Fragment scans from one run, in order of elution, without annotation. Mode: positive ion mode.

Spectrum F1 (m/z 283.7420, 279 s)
183.0394 = 9999 / 197.0259 = 7533 / 139.0730 = 6318
265.1508 = 6044 / 221.0753 = 5580 / 223.0730 = 3842
195.0217 = 3037 / 253.0974 = 2712 / 169.0418 = 2678
237.0327 = 2622 / 247.2024 = 2590 / 213.0947 = 2306
181.1232 = 1446 / 235.0266 = 1265 / 205.0510 = 1147
267.1017 = 971 / 225.0412 = 901 / 137.0717 = 870
239.0650 = 788 / 184.0906 = 713 / 222.1204 = 685
219.1400 = 666 / 207.0631 = 651 / 177.1264 = 648
149.1250 = 581 / 208.0842 = 558 / 226.0844 = 516
235.1793 = 514

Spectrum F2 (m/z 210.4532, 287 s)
106.0530 = 9999 / 147.0842 = 7524 / 176.1151 = 7094
120.8965 = 6679 / 167.0442 = 6342 / 159.0159 = 5561
149.0841 = 4543 / 153.0835 = 4018 / 191.0858 = 3774
176.9911 = 2866 / 177.1847 = 1849 / 193.0517 = 1806
163.1462 = 1363 / 190.7726 = 1248 / 166.0421 = 475

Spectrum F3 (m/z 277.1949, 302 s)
259.1453 = 9999 / 165.0310 = 6767 / 228.9906 = 2179
259.9385 = 1816 / 257.9191 = 1427 / 230.8489 = 1312
249.8485 = 1213 / 260.1514 = 1167 / 256.8703 = 1120
206.1102 = 977 / 166.0080 = 943 / 258.1154 = 753
234.1467 = 696 / 175.9901 = 640 / 213.0840 = 630
260.9219 = 557 / 105.1155 = 543 / 220.0470 = 536
250.2742 = 470 / 245.0531 = 431 / 150.0809 = 423
148.0839 = 420 / 161.1781 = 406 / 232.0014 = 400
262.8337 = 371 / 125.0760 = 367 / 203.1805 = 362
207.1470 = 359

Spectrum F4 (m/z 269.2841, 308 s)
251.1001 = 9999 / 207.0591 = 4697 / 141.0570 = 4270
209.1012 = 3916 / 225.0962 = 3479 / 233.1347 = 3291
219.0483 = 1941 / 205.1248 = 1094 / 165.1133 = 997
252.0555 = 969 / 195.1340 = 886 / 179.1271 = 834
175.0813 = 780 / 111.0867 = 684 / 139.0584 = 667
191.1430 = 532 / 177.0635 = 510 / 173.0963 = 475
181.1355 = 470 / 174.0461 = 393 / 147.0005 = 373
201.2448 = 300 / 224.0616 = 298 / 201.0270 = 297
189.1483 = 272 / 156.1426 = 266 / 183.1007 = 244
167.1202 = 242

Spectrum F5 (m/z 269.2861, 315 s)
251.0987 = 9999 / 209.1195 = 6157 / 207.0812 = 4523
225.0681 = 3264 / 141.0630 = 3073 / 233.0933 = 2893
219.0673 = 1817 / 185.0755 = 1749 / 165.0900 = 1544
139.0537 = 1120 / 205.0788 = 1009 / 111.1221 = 892
179.1190 = 868 / 175.1377 = 806 / 181.0891 = 803
183.0583 = 706 / 249.0988 = 602 / 252.1225 = 521
174.1194 = 468 / 167.0935 = 467 / 195.0720 = 457
177.0928 = 426 / 208.0802 = 399 / 210.1980 = 390
223.0983 = 351 / 201.0882 = 348 / 163.0880 = 338
191.1750 = 327

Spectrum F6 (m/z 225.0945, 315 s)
207.0698 = 9999 / 165.0733 = 9687 / 179.1003 = 3484
137.0896 = 2671 / 113.0368 = 2264 / 139.0851 = 2257
205.0342 = 1815 / 175.0795 = 1540 / 167.0898 = 1327
152.0321 = 1315 / 147.0399 = 1110 / 193.0843 = 985
109.1100 = 718 / 145.0842 = 702 / 191.1060 = 685
163.0201 = 652 / 169.0982 = 622 / 133.0287 = 591
180.9973 = 573 / 123.0645 = 561 / 121.1071 = 383
151.1057 = 380 / 111.0475 = 374 / 206.1154 = 353
108.0509 = 345 / 181.1188 = 310 / 135.1776 = 279
161.1115 = 208

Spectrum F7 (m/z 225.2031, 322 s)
205.0648 = 9999 / 207.0760 = 6777 / 179.0954 = 5873
165.1026 = 3137 / 147.1121 = 1882 / 113.0670 = 1448
181.1101 = 1310 / 206.0744 = 1307 / 191.0743 = 1305
137.0583 = 1194 / 173.0082 = 1015 / 109.0860 = 1008
193.0966 = 747 / 177.0735 = 733 / 175.0844 = 688
139.1143 = 662 / 167.0962 = 598 / 119.1547 = 379
192.0781 = 360 / 188.9218 = 357 / 145.1196 = 327
183.1303 = 307 / 151.0576 = 306 / 152.1123 = 301
195.1282 = 293 / 182.1238 = 286 / 161.0835 = 236
149.1606 = 213

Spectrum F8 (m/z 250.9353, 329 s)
209.0934 = 9999 / 217.0621 = 7895 / 207.1102 = 7890
141.0763 = 5903 / 233.0872 = 5180 / 219.0877 = 3962
139.0481 = 3789 / 175.0858 = 2405 / 205.1256 = 1684
111.1364 = 1459 / 189.1212 = 1412 / 195.0431 = 1122
177.1001 = 1045 / 163.0835 = 1028 / 231.0882 = 1009
191.0933 = 931 / 208.1115 = 920 / 153.0627 = 849
218.0622 = 812 / 173.1415 = 793 / 203.0929 = 654
149.1085 = 653 / 221.1407 = 525 / 147.1121 = 467
167.1280 = 461 / 135.1184 = 414 / 161.1554 = 412
127.0916 = 410

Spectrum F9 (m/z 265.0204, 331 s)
203.1004 = 9999 / 168.0744 = 2693 / 247.0455 = 1112
245.0772 = 854 / 139.0267 = 494 / 219.1147 = 487
233.0160 = 300 / 221.0202 = 227 / 167.0784 = 225
217.1259 = 225 / 223.0009 = 221 / 191.0764 = 205
177.0802 = 201

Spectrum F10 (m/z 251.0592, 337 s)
233.0625 = 9999 / 205.0601 = 9950 / 207.0959 = 4538
139.0546 = 1761 / 189.0976 = 1686 / 209.1197 = 786
147.1221 = 564 / 175.0923 = 525 / 221.1630 = 427
201.0266 = 399 / 177.0941 = 311 / 191.0845 = 280
219.0533 = 269 / 173.1873 = 262 / 223.0684 = 219

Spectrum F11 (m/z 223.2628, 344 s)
181.0903 = 9999 / 205.0137 = 1341 / 179.0985 = 530
173.0948 = 488 / 148.9906 = 420 / 151.1408 = 327
177.0410 = 298 / 191.0229 = 247

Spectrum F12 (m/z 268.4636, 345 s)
249.0841 = 9999 / 197.0613 = 9247 / 183.0605 = 7734
139.0362 = 3025 / 251.1211 = 2201 / 207.0818 = 1937
209.0926 = 1588 / 169.0818 = 1500 / 225.0821 = 1378
221.0997 = 1354 / 250.0986 = 964 / 141.0468 = 900
189.0905 = 897 / 179.0756 = 878 / 205.1485 = 814
195.0286 = 812 / 198.0874 = 717 / 137.0900 = 650
184.0812 = 564 / 165.0720 = 494 / 167.1086 = 422
161.1116 = 410 / 233.0396 = 394 / 231.0500 = 359
155.0919 = 303 / 133.1704 = 299 / 219.0734 = 296
208.2458 = 291

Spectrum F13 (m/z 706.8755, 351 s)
560.3617 = 9999 / 398.3276 = 3032 / 561.3259 = 2829
399.3558 = 755 / 562.3679 = 510 / 380.3427 = 261
563.3623 = 221 / 381.2559 = 211

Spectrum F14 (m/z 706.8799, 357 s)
560.3732 = 9999 / 398.3603 = 4292 / 561.3041 = 3950
399.3850 = 1066 / 562.3462 = 778 / 380.3448 = 596
704.3829 = 343 / 366.3187 = 258 / 400.3251 = 255

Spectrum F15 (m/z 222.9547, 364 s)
203.1442 = 9999 / 181.0695 = 3632 / 205.0886 = 3049
163.1263 = 2268 / 179.1488 = 1705 / 147.0801 = 1338
191.0039 = 1313 / 204.1092 = 1219 / 161.1391 = 1178
119.1236 = 959 / 164.0884 = 727 / 145.0862 = 652
109.0794 = 634 / 165.1101 = 594 / 177.1335 = 534
175.0253 = 434 / 178.1154 = 417 / 133.0093 = 335
193.2292 = 299 / 153.1470 = 241 / 111.1322 = 237
134.8652 = 226 / 124.1468 = 221 / 209.2388 = 215

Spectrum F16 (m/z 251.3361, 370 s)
139.0889 = 9999 / 168.0737 = 9433 / 167.0493 = 7465
209.0456 = 6235 / 233.0669 = 4155 / 111.1427 = 3005
205.1625 = 2353 / 193.0897 = 2092 / 191.0624 = 1824
161.0870 = 1704 / 109.1353 = 1677 / 121.0566 = 1432
175.0518 = 1194 / 178.1428 = 1130 / 208.0483 = 1102
232.8050 = 1030 / 189.1792 = 1001 / 169.1293 = 870
131.0620 = 864 / 135.0578 = 668 / 145.1313 = 618
192.1455 = 612 / 153.1714 = 548 / 163.0061 = 506
150.9594 = 449 / 105.1097 = 403 / 219.0247 = 395
143.0219 = 370

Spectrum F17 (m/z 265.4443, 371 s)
203.0766 = 9999 / 247.0592 = 8852 / 139.0397 = 1153
248.0758 = 950 / 204.0456 = 649 / 177.1258 = 622
219.0894 = 423 / 191.1050 = 382 / 175.1118 = 348

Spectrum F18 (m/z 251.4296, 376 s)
233.0975 = 9999 / 205.1051 = 3225 / 139.0690 = 3193
209.1070 = 2754 / 168.1075 = 1592 / 167.0461 = 1316
173.0697 = 965 / 193.0739 = 879 / 191.0857 = 741
231.1012 = 692 / 145.1325 = 562 / 203.1011 = 558
141.0794 = 555 / 189.1632 = 552 / 111.1435 = 525
219.0283 = 511 / 177.1575 = 497 / 174.1258 = 449
149.1353 = 417 / 175.0704 = 397 / 207.0837 = 387
163.0895 = 342 / 187.1476 = 334 / 234.0261 = 324
169.0961 = 311 / 161.0783 = 306 / 135.0376 = 292
208.0621 = 287

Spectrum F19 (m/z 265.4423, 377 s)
203.0941 = 9999 / 247.0632 = 8456 / 204.1089 = 1199
248.0640 = 929 / 139.0560 = 856 / 177.0741 = 594
191.0968 = 520 / 219.0865 = 479 / 175.1464 = 388
205.1465 = 265 / 159.1844 = 245

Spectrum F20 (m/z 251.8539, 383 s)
209.1037 = 9999 / 233.0894 = 3715 / 139.0428 = 1824
205.0956 = 1500 / 210.1033 = 1084 / 167.0786 = 550
234.1674 = 478 / 177.0934 = 394 / 168.0681 = 373
141.0612 = 365 / 223.0794 = 296 / 191.0987 = 244

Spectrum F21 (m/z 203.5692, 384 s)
147.1133 = 9999 / 123.1057 = 6889 / 119.1171 = 4711
121.1231 = 3913 / 133.0843 = 3559 / 161.1620 = 3183
105.0943 = 1876 / 159.0843 = 972 / 174.1781 = 961
145.0218 = 649 / 175.1185 = 644 / 107.1469 = 564
159.8042 = 430 / 186.0220 = 384 / 184.0222 = 384
186.9594 = 278 / 124.1460 = 255

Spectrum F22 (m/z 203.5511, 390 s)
147.1520 = 9999 / 109.1307 = 5019 / 119.1033 = 2885
175.1972 = 2868 / 133.0245 = 2220 / 105.1053 = 1598
187.0493 = 1493 / 133.1658 = 1348 / 159.1281 = 1124
107.1408 = 1044 / 148.0338 = 1022 / 145.0817 = 892
199.8970 = 835 / 144.0881 = 792 / 151.0533 = 605
143.1468 = 512 / 156.0215 = 278

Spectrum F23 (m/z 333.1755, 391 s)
313.2005 = 9999 / 305.0151 = 6464 / 295.1578 = 5331
289.0055 = 4951 / 315.0830 = 3596 / 314.1902 = 1693
271.1198 = 1363 / 201.1165 = 1252 / 273.1551 = 1228
235.0712 = 1192 / 304.0298 = 1085 / 157.1410 = 1030
189.1654 = 987 / 305.9246 = 962 / 243.1325 = 890
221.0090 = 883 / 277.2284 = 866 / 213.1790 = 831
303.0639 = 799 / 285.1889 = 781 / 297.1376 = 772
296.1472 = 762 / 316.0588 = 732 / 257.1091 = 728
217.1341 = 696 / 159.0999 = 666 / 290.1276 = 664
148.9600 = 662

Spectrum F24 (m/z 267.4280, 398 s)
235.0799 = 9999 / 233.0976 = 7465 / 206.0833 = 2905
207.0871 = 2761 / 250.0818 = 1792 / 205.0787 = 1592
161.1030 = 1533 / 139.0984 = 1118 / 236.0486 = 986
234.1586 = 960 / 173.0736 = 727 / 191.0732 = 682
145.0771 = 659 / 249.1212 = 542 / 208.1208 = 532
217.0253 = 517 / 147.0706 = 511 / 222.1678 = 417
247.0940 = 396 / 175.0659 = 352 / 180.1022 = 327
177.0914 = 319 / 179.1377 = 308 / 219.1003 = 302
167.0820 = 301 / 204.0797 = 285 / 189.0641 = 281
162.0838 = 242

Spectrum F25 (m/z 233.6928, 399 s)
205.0564 = 9999 / 173.0708 = 7133 / 145.0858 = 3239
139.0540 = 2944 / 187.0819 = 2785 / 200.9869 = 2729
215.1339 = 2303 / 177.1188 = 1972 / 191.0612 = 1894
174.1617 = 1710 / 189.0581 = 1521 / 201.1796 = 970
203.0273 = 951 / 163.0264 = 890 / 147.0623 = 855
127.1438 = 806 / 131.0871 = 796 / 134.9593 = 673
149.0248 = 567 / 229.7404 = 567 / 204.0381 = 524
183.0289 = 493 / 217.0493 = 488 / 192.0091 = 478
191.2252 = 473 / 156.9282 = 425 / 202.0532 = 403
175.1781 = 395

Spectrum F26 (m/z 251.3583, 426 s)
141.0624 = 9999 / 177.0798 = 3808 / 175.1084 = 3169
219.0790 = 1402 / 147.1361 = 1354 / 189.1366 = 1135
207.0880 = 1016 / 111.1258 = 838 / 157.0959 = 780
119.0705 = 572 / 133.1664 = 503 / 209.0224 = 497
233.0824 = 420 / 176.0627 = 415 / 191.1196 = 358
163.1295 = 323 / 142.0376 = 293 / 173.0918 = 242
174.0851 = 228 / 139.0710 = 210

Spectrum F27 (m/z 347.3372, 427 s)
177.1539 = 9999 / 329.1652 = 9423 / 311.1608 = 5224
187.1365 = 4057 / 291.1166 = 3215 / 201.1616 = 2514
293.1620 = 1987 / 195.1381 = 1437 / 145.1503 = 1254
121.1412 = 1215 / 251.1068 = 1152 / 175.0948 = 1152
330.1636 = 1139 / 189.1566 = 1122 / 203.1715 = 1078
312.2185 = 1000 / 327.1941 = 845 / 273.1054 = 833
159.1631 = 774 / 283.1432 = 764 / 255.1566 = 724
191.1131 = 712 / 237.0781 = 701 / 227.1488 = 689
301.1599 = 606 / 211.1311 = 599 / 207.0661 = 589
178.1360 = 552

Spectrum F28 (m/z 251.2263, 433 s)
181.0662 = 9999 / 141.0497 = 3903 / 177.0911 = 1860
175.1351 = 1389 / 233.0869 = 1177 / 219.0581 = 688
209.0874 = 611 / 231.1144 = 562 / 147.1495 = 558
207.0509 = 523 / 205.0916 = 421 / 189.1692 = 403
157.0597 = 364 / 111.1385 = 361 / 139.0488 = 341
173.0592 = 294 / 176.0595 = 287 / 191.0547 = 267
133.1472 = 242 / 168.0057 = 204

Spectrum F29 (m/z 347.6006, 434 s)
329.1761 = 9999 / 331.2258 = 5488 / 311.1844 = 3715
328.2274 = 2300 / 201.1562 = 1743 / 187.1649 = 1681
293.2406 = 1271 / 330.1616 = 1251 / 177.0423 = 1138
328.7998 = 1036 / 159.0615 = 972 / 291.1128 = 922
265.1930 = 848 / 227.1131 = 846 / 269.1533 = 814
189.2047 = 689 / 202.2248 = 682 / 147.0346 = 669
205.0783 = 666 / 321.0857 = 605 / 295.0972 = 600
145.1088 = 582 / 301.1365 = 569 / 312.7157 = 559
257.0845 = 546 / 277.1686 = 544 / 251.1633 = 539
263.1011 = 538

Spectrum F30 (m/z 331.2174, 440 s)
313.1569 = 9999 / 295.1520 = 5366 / 207.0894 = 3044
221.0866 = 2458 / 235.1433 = 2336 / 311.1748 = 1625
189.0822 = 1356 / 275.1559 = 1285 / 203.1622 = 1232
314.2603 = 1167 / 201.1665 = 1153 / 277.2134 = 1095
271.1794 = 1080 / 219.1040 = 988 / 177.1554 = 972
253.1798 = 861 / 133.1640 = 793 / 239.0942 = 770
247.1318 = 702 / 161.0319 = 690 / 155.0848 = 680
215.1591 = 676 / 237.1148 = 662 / 251.1415 = 662
137.0716 = 660 / 187.1613 = 652 / 273.1731 = 649
285.1559 = 632

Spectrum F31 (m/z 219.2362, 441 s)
173.0896 = 9999 / 125.0432 = 8857 / 175.1210 = 8178
201.0221 = 5068 / 145.1007 = 4890 / 163.0506 = 4694
135.1097 = 3498 / 121.1385 = 2656 / 191.0412 = 2143
181.1149 = 1692 / 133.1087 = 1678 / 107.1380 = 1634
142.0733 = 1056 / 143.9907 = 833 / 147.0909 = 720
157.1123 = 682 / 159.0846 = 575 / 117.0544 = 482
119.1195 = 443 / 164.1324 = 423 / 149.0214 = 398
160.0124 = 376 / 204.0536 = 280 / 186.1428 = 257
183.0778 = 251 / 196.9279 = 243

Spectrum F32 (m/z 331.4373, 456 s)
313.2140 = 9999 / 295.1725 = 4724 / 314.2029 = 1427
289.0492 = 1306 / 312.2177 = 1094 / 267.2015 = 890
191.1968 = 872 / 185.0874 = 853 / 263.1356 = 719
221.0616 = 716 / 305.0686 = 680 / 203.0944 = 666
189.1240 = 595 / 296.1545 = 563 / 187.1488 = 545
223.1579 = 529 / 253.2059 = 490 / 261.0631 = 490
159.1074 = 483 / 161.0443 = 468 / 257.1651 = 458
226.1583 = 456 / 231.0914 = 449 / 211.2048 = 435
205.1097 = 433 / 235.0856 = 417 / 219.0672 = 402
277.1124 = 401

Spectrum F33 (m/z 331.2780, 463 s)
313.1884 = 9999 / 311.1481 = 5414 / 295.1877 = 3891
312.2411 = 3449 / 294.2386 = 2002 / 147.0930 = 1459
189.1053 = 1316 / 293.1738 = 1271 / 219.0857 = 1237
221.1064 = 1170 / 261.1166 = 1102 / 301.1588 = 1093
188.1855 = 1058 / 201.1624 = 1005 / 283.1717 = 915
203.1064 = 837 / 187.1205 = 820 / 163.1577 = 804
314.1977 = 803 / 273.0186 = 788 / 231.1589 = 755
231.9681 = 738 / 170.9865 = 618 / 259.1592 = 605
216.1944 = 592 / 243.0739 = 575 / 109.1019 = 573
257.0494 = 563

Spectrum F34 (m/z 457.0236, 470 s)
439.2094 = 9999 / 437.1958 = 8485 / 235.1176 = 7597
421.2288 = 4409 / 419.2530 = 2851 / 440.2935 = 2678
438.1547 = 2514 / 403.2692 = 1722 / 422.1910 = 1592
279.1294 = 1416 / 315.1277 = 1286 / 295.1447 = 969
261.1702 = 962 / 297.1249 = 959 / 233.1111 = 941
385.1887 = 933 / 189.1297 = 906 / 357.1358 = 893
225.1365 = 837 / 420.2656 = 828 / 309.1762 = 809
319.1312 = 771 / 327.1552 = 771 / 281.1903 = 740
243.0460 = 729 / 409.2176 = 715 / 393.3292 = 706
337.1321 = 693

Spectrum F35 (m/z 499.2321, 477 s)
453.1938 = 9999 / 481.1838 = 8085 / 235.1689 = 6782
479.2232 = 2861 / 482.1585 = 2467 / 454.1924 = 2202
203.0897 = 1359 / 455.2551 = 1142 / 247.1212 = 1138
480.2577 = 990 / 285.1422 = 939 / 463.2216 = 897
207.1068 = 853 / 483.1483 = 830 / 409.2879 = 705
275.1933 = 619 / 403.2100 = 592 / 377.1735 = 587
233.1046 = 576 / 435.2308 = 534 / 407.2130 = 525
273.1797 = 450 / 288.1219 = 441 / 335.2622 = 434
267.1454 = 422 / 293.0406 = 419 / 270.2693 = 414
437.2297 = 413

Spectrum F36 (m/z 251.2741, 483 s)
219.0735 = 9999 / 233.1158 = 6821 / 139.0780 = 3877
205.1251 = 2668 / 191.0932 = 2336 / 223.0941 = 2090
163.0975 = 1727 / 167.0858 = 1648 / 177.1087 = 1361
183.0230 = 1257 / 189.1064 = 1038 / 141.0294 = 1014
175.1353 = 962 / 147.1404 = 851 / 209.0179 = 742
145.1121 = 731 / 157.1305 = 698 / 173.0922 = 669
231.1193 = 648 / 133.1317 = 612 / 119.0829 = 590
193.2120 = 538 / 195.0547 = 531 / 142.0639 = 500
111.1206 = 443 / 221.1414 = 432 / 207.1322 = 416
155.0836 = 358

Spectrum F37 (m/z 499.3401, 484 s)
481.1960 = 9999 / 235.1451 = 6962 / 479.3268 = 6293
455.1688 = 4858 / 482.2312 = 4663 / 480.2560 = 4033
453.1365 = 3813 / 483.1808 = 2973 / 236.1204 = 2103
467.1805 = 1689 / 463.2444 = 1653 / 479.9980 = 1645
203.0843 = 1452 / 247.0947 = 1373 / 439.1101 = 1329
464.2146 = 1324 / 456.2250 = 1262 / 285.1354 = 1215
435.2605 = 1138 / 388.2166 = 1124 / 249.1205 = 1103
465.1729 = 1059 / 264.9867 = 1043 / 273.0555 = 1027
381.2138 = 997 / 305.2352 = 991 / 409.1906 = 923
207.0015 = 904

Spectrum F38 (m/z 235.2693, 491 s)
191.1249 = 9999 / 159.1209 = 9452 / 189.1031 = 7177
203.0351 = 7001 / 175.1193 = 3877 / 176.1131 = 3740
207.1363 = 2837 / 147.1254 = 2705 / 185.0739 = 2180
217.0635 = 2124 / 157.1321 = 1787 / 131.1154 = 1472
179.1131 = 1266 / 161.0936 = 879 / 151.0632 = 870
144.0858 = 828 / 133.0777 = 738 / 193.0700 = 701
119.0485 = 568 / 149.0590 = 554 / 135.0912 = 481
163.1599 = 422 / 114.0563 = 332 / 126.9822 = 277
177.0852 = 262 / 141.1016 = 258 / 165.0841 = 249
117.1465 = 238

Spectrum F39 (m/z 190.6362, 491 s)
133.2094 = 9999 / 146.8967 = 4865

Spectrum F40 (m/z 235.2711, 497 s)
191.1233 = 9999 / 159.1394 = 7973 / 189.1180 = 6313
203.0661 = 6220 / 176.1201 = 3198 / 175.1383 = 3047
217.0961 = 1993 / 207.1335 = 1926 / 185.0978 = 1871
147.1615 = 1678 / 157.1102 = 1525 / 193.0928 = 1237
131.1116 = 1073 / 179.1669 = 788 / 151.0782 = 533
133.1326 = 494 / 135.1137 = 490 / 161.1137 = 456
144.1021 = 395 / 119.1364 = 357 / 202.0688 = 308
141.0750 = 259 / 148.9968 = 243 / 117.1010 = 211
190.0718 = 201

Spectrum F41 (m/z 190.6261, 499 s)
133.1343 = 9999 / 104.9909 = 2888 / 147.0024 = 2129
109.0213 = 1893 / 174.9899 = 1339 / 161.0833 = 1114
144.0829 = 981 / 156.8023 = 779 / 174.0204 = 715
157.1804 = 679

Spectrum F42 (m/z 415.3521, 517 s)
119.1204 = 9999 / 295.1134 = 3134 / 277.0627 = 2383
397.1625 = 1493 / 133.0704 = 1492 / 247.0562 = 1216
120.1591 = 904 / 127.0580 = 888 / 259.0825 = 644
398.0865 = 539 / 294.7412 = 400 / 280.1294 = 393
278.9432 = 381 / 151.1205 = 376 / 399.1532 = 348
278.1053 = 308 / 270.2395 = 286 / 145.0072 = 279
178.1159 = 226

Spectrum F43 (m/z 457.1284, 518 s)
439.2473 = 9999 / 437.2646 = 8969 / 235.1311 = 6581
438.2349 = 3576 / 421.2699 = 3225 / 440.2236 = 2907
419.2001 = 2170 / 403.2213 = 1056 / 283.1634 = 992
236.1888 = 775 / 422.2806 = 761 / 233.0835 = 738
281.1880 = 724 / 215.0962 = 704 / 301.2930 = 669
420.1730 = 668 / 159.0740 = 587 / 265.1508 = 558
401.2767 = 542 / 404.1726 = 457 / 391.2254 = 434
395.2280 = 422 / 374.0283 = 371 / 229.0776 = 344
315.1248 = 338 / 333.1646 = 331 / 402.1983 = 325
157.1230 = 313

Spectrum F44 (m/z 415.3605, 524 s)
119.1134 = 9999 / 396.0710 = 2096 / 397.1732 = 1946
295.0403 = 1814 / 133.1297 = 917 / 127.0948 = 696
208.0690 = 654 / 371.0596 = 519 / 378.0616 = 515
205.0449 = 503 / 360.0231 = 500 / 247.0402 = 469
276.9966 = 458 / 259.0356 = 427 / 120.0462 = 399
379.3163 = 394 / 203.0530 = 392 / 391.8383 = 391
258.2048 = 381 / 139.0766 = 381 / 279.0490 = 366
368.2883 = 326 / 379.1094 = 318 / 320.0844 = 307
216.7453 = 303 / 261.2410 = 287 / 223.0747 = 276
292.8658 = 275

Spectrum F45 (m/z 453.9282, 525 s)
435.2094 = 9999 / 437.2469 = 3789 / 417.2251 = 2842
436.2474 = 2617 / 418.2117 = 1509 / 281.1949 = 1380
389.2077 = 1114 / 279.1209 = 1094 / 299.1177 = 1048
419.2214 = 923 / 249.1366 = 742 / 434.1848 = 732
243.1877 = 643 / 241.1148 = 642 / 399.2767 = 630
409.2448 = 599 / 282.1648 = 599 / 391.2320 = 547
297.1786 = 531 / 407.2917 = 475 / 187.1051 = 471
390.1664 = 429 / 424.2132 = 414 / 361.2546 = 408
381.2637 = 332 / 425.2140 = 320 / 307.2675 = 310
343.1471 = 301

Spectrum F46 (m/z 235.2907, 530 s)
159.1148 = 9999 / 189.1115 = 7489 / 203.0822 = 6074
191.1797 = 5288 / 157.1045 = 5131 / 175.1164 = 4243
176.1096 = 2472 / 131.0901 = 2374 / 185.1023 = 2372
207.0620 = 2356 / 147.0846 = 2049 / 193.1151 = 1898
161.0943 = 1703 / 202.1069 = 1081 / 179.0840 = 1014
217.0359 = 902 / 117.1272 = 882 / 151.1458 = 859
205.1259 = 785 / 138.8580 = 681 / 144.0871 = 634
133.1236 = 590 / 140.9803 = 487 / 165.1226 = 420
135.1098 = 412 / 167.1040 = 406 / 129.0567 = 399
119.1090 = 366

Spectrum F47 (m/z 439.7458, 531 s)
421.2330 = 9999 / 422.2834 = 2390 / 285.1711 = 2075
393.2230 = 1857 / 403.2726 = 1727 / 283.1317 = 1704
423.2704 = 1000 / 381.2828 = 824 / 227.1408 = 759
404.2636 = 759 / 281.1580 = 630 / 191.0774 = 619
245.1173 = 617 / 311.0897 = 557 / 267.1589 = 552
231.1620 = 527 / 394.2086 = 486 / 365.2974 = 443
284.1349 = 432 / 405.2701 = 425 / 286.1917 = 402
375.3317 = 380 / 293.2325 = 368 / 309.1158 = 358
225.1120 = 351 / 213.1270 = 350 / 335.1950 = 346
211.0829 = 337

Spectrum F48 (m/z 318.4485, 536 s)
300.2964 = 9999 / 282.2763 = 5454 / 301.2817 = 1268
283.2660 = 1092 / 265.2571 = 803 / 264.2606 = 395
252.2851 = 357 / 181.0538 = 232

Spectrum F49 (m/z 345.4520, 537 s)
327.1941 = 9999 / 295.1848 = 7026 / 313.1977 = 5463
328.1828 = 2352 / 296.1555 = 1841 / 189.1212 = 1544
235.1591 = 1373 / 277.1952 = 1295 / 314.1778 = 1121
267.1808 = 889 / 191.0909 = 837 / 252.9864 = 756
237.1262 = 665 / 309.1295 = 633 / 225.1104 = 492
285.1075 = 478 / 205.1900 = 476 / 257.1442 = 460
249.0860 = 454 / 213.1760 = 438 / 300.1767 = 423
219.1727 = 416 / 171.0682 = 408 / 203.0621 = 405
254.1942 = 402 / 263.1467 = 397 / 187.2147 = 395
197.1315 = 382

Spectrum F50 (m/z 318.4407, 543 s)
300.2629 = 9999 / 282.3019 = 6269 / 265.2306 = 1057
301.3071 = 1005 / 283.2546 = 489 / 299.0773 = 463
264.3007 = 427 / 252.3026 = 416 / 270.2225 = 395
135.0546 = 257 / 121.1097 = 255 / 266.2413 = 251
139.0683 = 215

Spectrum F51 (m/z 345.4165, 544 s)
327.2097 = 9999 / 295.1804 = 7655 / 313.1340 = 3252
328.1863 = 2510 / 253.1937 = 1809 / 186.1803 = 1701
267.1488 = 1701 / 277.1598 = 1660 / 296.1542 = 1566
187.1596 = 1534 / 191.1575 = 1533 / 299.2197 = 1334
189.1729 = 1286 / 199.1500 = 1235 / 162.9907 = 940
235.0936 = 780 / 314.1691 = 750 / 175.0680 = 743
223.1874 = 718 / 185.1184 = 673 / 289.1781 = 666
285.1248 = 662 / 231.1939 = 629 / 309.1220 = 609
239.1301 = 556 / 308.1470 = 556 / 243.1111 = 553
210.9896 = 544

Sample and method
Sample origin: Fungi
Mass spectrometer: amaZon X
Preparation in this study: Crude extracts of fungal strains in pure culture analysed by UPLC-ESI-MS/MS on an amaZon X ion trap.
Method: UPLC-ESI-MS/MS, amaZon X
Material: crude extract of pure fungal culture
Setting: root endosphere isolate
Project: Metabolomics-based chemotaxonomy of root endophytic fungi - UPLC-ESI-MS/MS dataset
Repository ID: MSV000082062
